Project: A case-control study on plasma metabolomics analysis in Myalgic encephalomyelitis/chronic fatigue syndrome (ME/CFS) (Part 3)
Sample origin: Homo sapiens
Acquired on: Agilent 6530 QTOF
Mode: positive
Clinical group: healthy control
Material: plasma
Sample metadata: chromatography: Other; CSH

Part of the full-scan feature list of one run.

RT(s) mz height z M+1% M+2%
288 592.950 3.0e3 - - -
288 777.053 3.0e3 - - -
288 837.538 2.8e3 - - -
288 152.049 2.4e3 - - -
288 508.865 4.9e3 - - -
288 1328.439 3.3e3 1 65 -
288 521.890 3.3e3 - - -
288 1570.111 3.1e3 - - -
288 717.576 2.8e3 - - -
288 1618.107 2.4e3 - - -
289 1231.834 2.6e3 - - -
289 822.599 4.5e3 1 61 -
289 1120.831 4.5e3 1 89 41
289 205.189 4.2e3 - - -
289 228.104 4.0e3 - - -
289 1576.123 3.6e3 1 84 46
289 1310.384 3.4e3 - - -
289 518.886 2.7e3 - - -
290 1513.114 9.6e3 1 70 32
290 804.542 6.6e3 - - -
290 912.534 5.5e3 1 64 -
290 844.521 5.0e3 - - -
290 944.466 4.2e3 1 51 80
290 1310.373 3.9e3 - - -
290 800.571 2.8e3 - - -
290 715.562 2.5e3 - - -
290 162.114 2.4e3 - - -
290 1535.147 8.3e3 1 105 55
290 1638.140 7.7e3 1 102 74
290 989.420 4.0e3 - - -
290 151.097 3.7e3 - - -
290 166.101 3.5e3 - - -
291 698.557 4.8e3 1 50 -
291 991.405 4.1e3 1 58 -
291 850.606 3.2e3 - - -
291 1004.434 2.7e3 - - -
291 820.580 2.3e3 - - -
291 716.564 1.0e4 1 44 -
291 933.436 9.4e3 1 52 35
291 913.556 5.1e3 - - -
